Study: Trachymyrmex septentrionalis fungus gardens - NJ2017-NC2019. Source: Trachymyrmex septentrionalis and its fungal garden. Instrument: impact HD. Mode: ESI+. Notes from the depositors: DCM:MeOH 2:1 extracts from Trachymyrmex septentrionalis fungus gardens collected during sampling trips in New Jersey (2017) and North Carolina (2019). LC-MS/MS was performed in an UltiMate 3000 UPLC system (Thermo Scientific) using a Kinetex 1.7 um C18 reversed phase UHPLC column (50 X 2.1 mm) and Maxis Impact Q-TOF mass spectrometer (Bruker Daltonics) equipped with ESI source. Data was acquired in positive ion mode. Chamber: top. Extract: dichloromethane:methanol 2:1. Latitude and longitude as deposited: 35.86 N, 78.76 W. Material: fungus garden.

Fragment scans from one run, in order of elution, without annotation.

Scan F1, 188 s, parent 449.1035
strong (>30%): 287.0438
medium (5-30%): 357.1339 317.0188 303.0372 289.0475 288.0475 163.0541 145.0779 131.0616
weak (<5%): 447.2232 447.1607 419.1846 389.1339 304.0416 301.0976 289.1357 263.1165 263.0687 238.0701 171.0983 157.0774 155.0545 139.0499 135.0553 120.0573 119.0589 107.0581

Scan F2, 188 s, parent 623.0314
strong (>30%): 623.0322 540.0042 477.9854
medium (5-30%): 558.0148 541.0052 475.9893 457.9783 455.9830 415.9660 413.9713 395.9602 393.9644 351.9515 331.9443 290.9168 289.9315
weak (<5%): 478.9884 373.9557 353.9464 352.9366 329.9485 311.9377 291.9264 287.9364 269.9249 125.9659

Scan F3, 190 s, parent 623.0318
strong (>30%): 623.0314 540.0047 477.9856
medium (5-30%): 558.0166 541.0076 475.9893 457.9807 455.9831 415.9684 413.9725 393.9637 351.9512 331.9445 289.9322
weak (<5%): 478.9860 395.9608 373.9552 353.9484 333.9421 291.9261 290.9159 287.9351 269.9228 125.9670

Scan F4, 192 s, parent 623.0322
strong (>30%): 623.0320 558.0159 540.0041 477.9857
medium (5-30%): 541.0074 475.9901 457.9791 455.9820 415.9678 413.9707 393.9651 351.9519 331.9446 289.9320
weak (<5%): 478.9848 395.9608 353.9473 333.9409 329.9495 311.9364 287.9361 269.9231 125.9669

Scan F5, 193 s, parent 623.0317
strong (>30%): 623.0320 540.0042 477.9859
medium (5-30%): 558.0153 541.0073 475.9901 455.9828 415.9672 413.9714 393.9642 353.9481 351.9508 331.9450 289.9330
weak (<5%): 478.9806 457.9798 373.9563 333.9396 311.9359 290.9180 287.9337 269.9225 125.9663

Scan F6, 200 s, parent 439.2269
strong (>30%): 439.2254
medium (5-30%): 437.2476 369.1776
weak (<5%): 437.2122 370.1865 319.1856 285.1328 277.1674 259.1552 257.0623 241.0727 233.0328 223.1289 222.0965 208.0762 203.0329 201.1071 201.0325 184.0576 173.0741 161.1097 159.0609 157.0770 149.0722 133.0766 123.0558 121.0725 119.0631

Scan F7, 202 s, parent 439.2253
strong (>30%): 439.2236
medium (5-30%): 437.2077 369.1804 277.1640 259.1536 208.0803 203.0368 145.0795 133.0752 121.0753
weak (<5%): 421.2088 347.1902 291.1185 285.1053 281.1221 265.0950 211.0916 209.0576 207.0829 195.0969 173.0756 167.0469 158.0861 147.0630 131.0602 119.0612 107.0572 81.0384

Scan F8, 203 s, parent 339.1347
strong (>30%): 199.0938 181.0826 173.0761 171.0954 169.0801 159.0587 157.0785 156.0710 155.0638 154.0548 145.0779 143.0623 141.0464 131.0611 129.0448 128.0366 105.0418
medium (5-30%): 227.0914 183.0605 166.0570 153.0483 142.0545 133.0399 119.0597 119.0223 117.0437 107.0212 91.0250

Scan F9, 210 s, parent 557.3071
strong (>30%): 557.3068 495.3047
medium (5-30%): 555.2977 554.3027 539.2978 513.3138 513.2870 497.2943 496.3017 451.3131 307.1362 231.0820 159.0957 159.0567
weak (<5%): 418.2092 363.1339 291.1495 233.0956 219.1209 213.1159 209.0982 195.0896 187.0951 183.0948 157.0823 147.0208 131.0618

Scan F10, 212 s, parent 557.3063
strong (>30%): 557.3010 555.2895
medium (5-30%): 554.3015 539.2939 513.3193 513.2792 511.2608 500.2674 497.3192 496.3092 495.3012 443.2348 381.1566 363.1078 291.1205 279.1423 279.0727 276.1552 249.0984 237.0980 225.1366 209.0997 179.0869 167.0506 165.0693 163.0866 141.0678 123.0891

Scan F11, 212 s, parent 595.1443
strong (>30%): 287.0434 147.0208
medium (5-30%): 593.3395 557.3046 288.0473 184.0539 148.0256 119.0233
weak (<5%): 593.2380 592.3068 592.2678 574.2966 555.2895 553.2744 460.2614 309.2002 285.0772 191.0424 185.1124 171.0972 157.0820 131.0636 99.0170 93.0422

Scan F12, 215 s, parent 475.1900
strong (>30%): 475.1898 473.2645 205.0294
medium (5-30%): 472.3015 267.0745 266.0621 239.1280 213.1127 206.0342 203.1257 201.1085 191.1257 185.1129 173.1121 171.0958 163.1268 163.0890 161.0750 159.0950 157.0809 147.0931 147.0564 133.0763 121.0755 119.0597 107.0579 105.0413 95.0566

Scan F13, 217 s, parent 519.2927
strong (>30%): 474.3266 473.3230 437.3003 233.1385 187.1295 173.1120
medium (5-30%): 483.3077 465.2956 455.3120 419.2884 407.2876 267.1469 249.1336 231.1223 215.1272 205.1398 203.1250 191.1249 185.1131 175.1276 171.0972 163.0534 161.1104 161.0745 159.0954 145.0772 133.0765 119.0597

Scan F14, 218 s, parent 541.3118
strong (>30%): 541.3110
medium (5-30%): 539.2803
weak (<5%): 538.3442 538.2727 520.3243 499.3028 479.2692 413.2651 311.0990 291.1734 273.1391 249.1423 231.0824 229.1271 196.1043 191.1231 187.0927 183.0957 173.1085 171.0989 161.0752 159.0983 151.0568 151.0168 149.0697 147.9796 139.0499 137.0725

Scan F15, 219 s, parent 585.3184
strong (>30%): 542.3149 541.3123 184.0542
medium (5-30%): 558.0135 543.3127 469.3281 451.3112 438.2305 407.3205 406.3078 405.3089 233.1417 213.1455 209.1000 201.1447 199.1289 187.1294 159.0935
weak (<5%): 583.3680 545.3076 221.1328 203.1217 177.1439 175.1272 157.0798 133.0760 125.0709 121.0782

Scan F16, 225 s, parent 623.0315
strong (>30%): 623.0312 540.0035 477.9852
medium (5-30%): 558.0151 541.0059 475.9910 457.9788 455.9830 415.9655 413.9704 393.9638 373.9569 351.9517 331.9437 289.9313
weak (<5%): 478.9830 395.9604 353.9466 333.9398 311.9377 291.9251 290.9134 287.9361 269.9240 125.9657

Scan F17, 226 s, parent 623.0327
strong (>30%): 623.0315 558.0153 540.0045 477.9854
medium (5-30%): 541.0071 475.9887 457.9803 455.9843 415.9666 413.9716 393.9643 351.9525 331.9455 289.9328
weak (<5%): 478.9817 373.9580 353.9462 329.9500 291.9271 290.9165 269.9247

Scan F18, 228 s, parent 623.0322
strong (>30%): 623.0325 540.0043 477.9858
medium (5-30%): 558.0151 541.0056 475.9902 457.9774 455.9828 415.9670 413.9701 393.9637 351.9517 331.9437 289.9316
weak (<5%): 478.9828 395.9602 373.9576 353.9486 329.9489 290.9157 287.9347 269.9247

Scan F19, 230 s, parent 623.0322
strong (>30%): 623.0326 558.0147 540.0043 477.9864
medium (5-30%): 541.0073 475.9901 457.9781 455.9836 415.9671 413.9716 393.9630 353.9484 351.9524 331.9442 289.9319 287.9354
weak (<5%): 478.9856 395.9600 373.9558 333.9408 311.9374 269.9229

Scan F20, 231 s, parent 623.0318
strong (>30%): 623.0314 558.0157 540.0038 477.9848
medium (5-30%): 541.0067 475.9895 457.9788 455.9830 415.9655 413.9699 393.9627 353.9451 351.9504 331.9441 289.9311
weak (<5%): 395.9615 333.9393 291.9267 290.9163 287.9344 269.9234 125.9667

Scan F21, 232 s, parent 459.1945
strong (>30%): 459.1941 205.0307
medium (5-30%): 457.2835 457.2556 457.2182 369.1855 312.0940 311.0936 251.0753 250.0687 217.1060 199.1290 185.1122 175.1286 173.1118 157.0761 149.0767 147.0932 147.0573 145.0776 135.0943 135.0565 133.0789 121.0752 119.0586 109.0737 109.0379 107.0593

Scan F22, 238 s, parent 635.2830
strong (>30%): 329.1259 269.1020
medium (5-30%): 347.1378 330.1292 270.1058 225.1079
weak (<5%): 348.1404 331.1317 147.0216

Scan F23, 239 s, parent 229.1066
strong (>30%): 183.0988 168.0720 155.0639 153.0473 143.0625 128.0371
medium (5-30%): 229.1082 187.0549 184.1023 171.0600 169.0786 167.0660 159.0579 157.0787 157.0440 156.0653 154.0532 145.0800 145.0423 144.0694 142.0537 141.0457 131.0616 131.0236 129.0438 115.0275 105.0427 91.0245

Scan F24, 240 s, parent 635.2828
strong (>30%): 329.1258 269.1031
medium (5-30%): 633.3524 347.1389 333.1937 330.1302 309.1927 270.1083 225.1077 184.0546
weak (<5%): 613.2577 607.3227 601.3461 479.2985 376.0553 348.1386 333.1596 332.1860 331.1776 331.1378 327.1686 327.1292 245.0981 217.1073 207.0822 187.1296 159.0947 147.0216

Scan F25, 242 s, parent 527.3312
strong (>30%): 527.3307 525.3182
medium (5-30%): 485.2827 470.2962 469.2516 223.0799 222.0935 199.0944 189.1087 161.1107 131.0597 121.0757
weak (<5%): 469.2913 466.2581 397.1971 315.1475 221.1380 215.1268 199.1323 183.0953 167.0849 165.0685 159.0953 157.0795 145.0771 135.0557 109.0766 107.0582

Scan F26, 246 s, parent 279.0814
strong (>30%): 279.0815 219.0412 201.0285
medium (5-30%): 220.0438 202.0315 173.0304
weak (<5%): 183.0139 171.0155 128.0362 95.0554

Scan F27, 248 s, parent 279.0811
strong (>30%): 279.0806 219.0411 201.0283
medium (5-30%): 220.0441 202.0323 173.0293
weak (<5%): 233.1195 183.0178 171.0154 81.0383

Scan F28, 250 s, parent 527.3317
strong (>30%): 527.3323
medium (5-30%): 525.3140
weak (<5%): 525.2369 507.3143 485.2826 470.3242 469.3280 451.3156 433.3004 405.3064 327.1081 299.1134 249.1330 219.1211 215.1284 201.1460 189.1439 187.1299 183.0954 175.1289 173.1125 161.1109 159.0952 157.0785 145.0788 135.0914 121.0744 83.0172

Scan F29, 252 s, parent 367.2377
strong (>30%): 367.2367
medium (5-30%): 207.0827 133.0749
weak (<5%): 365.1847 247.0582 210.0758 195.0810 173.1115 135.0927 109.0752 93.0402

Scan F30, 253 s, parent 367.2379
strong (>30%): 367.2366
medium (5-30%): 365.1861 208.0862 207.0833 167.0859 105.0407
weak (<5%): 365.2553 365.2274 229.0615 159.0947 121.0749

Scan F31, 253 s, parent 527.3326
strong (>30%): 527.3324
medium (5-30%): 525.3165 507.2701
weak (<5%): 493.2417 473.2516 471.2737 469.3370 467.2397 465.2673 419.1755 406.3204 349.1931 303.1007 249.1342 231.1197 209.1009 205.1406 195.0983 184.0517 171.0960 161.1117 159.0991 143.0629 121.0749 95.0551 95.0201 83.0535 71.0166

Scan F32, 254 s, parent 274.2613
strong (>30%): 274.2614
medium (5-30%): 256.2496 106.0586 88.0460
weak (<5%): 257.2518 231.2339 230.2316 215.0996 212.2194 177.0698 145.0813 123.0525 107.0584 105.0416 102.0637 70.0313

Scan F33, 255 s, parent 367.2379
strong (>30%): 367.2382
medium (5-30%): 365.2209 365.1839 207.0820 149.1111 137.0710

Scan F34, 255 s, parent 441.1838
strong (>30%): 441.1832 232.0552
medium (5-30%): 250.0662 234.0675 233.0599 231.0829 217.0291
weak (<5%): 439.2439 411.1613 255.0751 230.0727 229.0670 227.1671 217.0718 215.0490 209.1018 205.0635 202.0428 191.0874 181.0638 173.0797 157.0785 149.1080 147.0951 135.0925 123.0911 105.0419 81.0393

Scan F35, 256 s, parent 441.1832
strong (>30%): 441.1817 232.0551
medium (5-30%): 234.0688 233.0620 217.0304
weak (<5%): 281.1218 251.0760 231.0827 229.0629 209.1006 203.1622 203.0490 189.1424 189.0318 185.1137 177.1104 175.1242 173.0772 161.0744 159.0939 157.0799 147.0936 147.0589 143.0617 135.0928 121.0760 107.0563 95.0571

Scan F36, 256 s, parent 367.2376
strong (>30%): 367.2370
medium (5-30%): 365.2175 365.1859 229.0586 179.0853
weak (<5%): 305.2012 209.1000 121.0744 95.0564

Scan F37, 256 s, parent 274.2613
strong (>30%): 274.2611
medium (5-30%): 257.2514 256.2483 106.0581 102.0634 88.0447
weak (<5%): 230.2308 212.2182 161.0746 159.0930 117.0423 105.0410 79.0204

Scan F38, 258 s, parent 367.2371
strong (>30%): 367.2375
medium (5-30%): 365.2202 249.1473 193.1437 159.0930 145.0778 133.0758 131.0599 130.9771

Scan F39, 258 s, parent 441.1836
strong (>30%): 441.1822 232.0537
medium (5-30%): 439.2273 253.1485 247.0701 233.0602 217.0654 215.1280 215.0515 211.1310 203.1262 203.0497 199.1312 191.1229 191.0883 189.1469 187.1280 176.0253 173.1104 147.0941 135.0937 134.0779 133.0768 123.0907 119.0583 109.0379 105.0416 95.0559

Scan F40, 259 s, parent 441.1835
strong (>30%): 441.1823 232.0541
medium (5-30%): 439.2273 247.0679 233.0633 231.0902 231.0436 227.1251 217.0283 209.0979 203.1600 189.0315 177.0346 173.1124 171.0947 163.1252 159.0929 157.0767 151.0503 145.0802 135.0912 133.0754 123.0904 121.0750 119.0566 109.0750 107.0592 95.0553

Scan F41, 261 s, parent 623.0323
strong (>30%): 623.0322 540.0048 477.9856
medium (5-30%): 558.0145 541.0060 475.9902 457.9779 455.9833 415.9670 413.9708 393.9642 353.9454 351.9509 331.9440 289.9304 287.9355
weak (<5%): 395.9588 373.9565 333.9399 329.9489 290.9164 269.9238

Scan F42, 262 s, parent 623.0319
strong (>30%): 623.0319 558.0151 540.0048 477.9855
medium (5-30%): 541.0072 475.9910 457.9800 455.9829 415.9673 413.9712 393.9654 351.9515 333.9409 331.9444 329.9479 290.9163 289.9313
weak (<5%): 478.9870 395.9608 373.9559 353.9472 352.9366 311.9380 309.9421 287.9369 269.9233 125.9662

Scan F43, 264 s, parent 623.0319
strong (>30%): 623.0314 558.0144 540.0037 477.9858
medium (5-30%): 541.0074 475.9910 455.9826 415.9659 413.9703 393.9639 353.9460 351.9515 331.9435 289.9313 287.9356
weak (<5%): 478.9863 457.9783 395.9606 373.9572 311.9369 291.9283 290.9143 269.9230

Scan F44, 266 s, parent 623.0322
strong (>30%): 623.0319 540.0043 477.9854
medium (5-30%): 558.0161 541.0060 475.9902 455.9834 415.9679 413.9697 393.9640 351.9522 331.9446 289.9321
weak (<5%): 457.9777 373.9553 353.9471 333.9406 269.9234

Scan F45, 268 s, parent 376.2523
strong (>30%): 376.2520 302.1759
medium (5-30%): 303.1778 293.1765 292.1895 275.1621 218.1127 209.1117
weak (<5%): 359.2423 358.2394 343.2190 304.1833 294.1779 276.1640 260.1394 219.0974 210.1113 208.1271 191.0982 145.0762 126.0310 125.0449

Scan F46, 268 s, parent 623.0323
strong (>30%): 623.0319 558.0151 540.0034 477.9846
medium (5-30%): 541.0059 475.9900 455.9842 415.9666 413.9721 393.9634 351.9518 331.9442 289.9328
weak (<5%): 457.9783 269.9226

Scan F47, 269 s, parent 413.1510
strong (>30%): 413.1509
medium (5-30%): 411.2269 231.0846 216.0587 215.1648 209.1005 205.0289 194.0754 189.0336 181.0654 178.0766 177.0345 176.0193 175.0906 149.1099 147.0567 145.0777 119.0639
weak (<5%): 225.1477 211.1050 189.1436 184.0484 173.1092 147.0205 131.0637 109.0729

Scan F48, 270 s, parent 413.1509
strong (>30%): 413.1512 119.0592
medium (5-30%): 411.2026 399.1337 398.1309 369.1868 355.1735 216.0587 209.1024 205.0306 204.0585 204.0227 194.0745 189.0349 177.0329 169.0790 157.0813 135.0900 133.0779 123.0906 121.0742 120.0649 91.0241
weak (<5%): 231.0890 159.0921 149.1096 145.0750 109.0744

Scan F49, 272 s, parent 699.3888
strong (>30%): 439.3533 411.3564 243.0108 203.1620 191.1604 145.0259 98.9553
medium (5-30%): 440.3558 412.3616 394.3475 393.3445 249.1730 235.1564 231.1959 221.1734 217.1798 207.1571 205.1755 204.1646 192.1634 189.1446 175.1298 163.1264 135.0934 133.0771 127.0134 96.9988 95.0567

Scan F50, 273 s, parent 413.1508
strong (>30%): 209.0997 119.0592
medium (5-30%): 194.0757 181.0663 178.0796 135.0567 120.0624 107.0578
weak (<5%): 209.0621 177.0716 177.0339 168.0585 153.0353 133.0401 109.0724 105.0412 104.0324 91.0254 84.9975

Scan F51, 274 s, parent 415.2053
strong (>30%): 209.1000 119.0595
medium (5-30%): 210.1036 209.0645 194.0753 181.0669 178.0792 168.0566 135.0564 120.0627 107.0575
weak (<5%): 195.0786 191.0508 179.0838 179.0495 177.0715 177.0348 166.0395 163.0547 162.0472 153.0319 149.0372 147.0225 133.0408 121.0397 117.0436 103.0256 91.0246
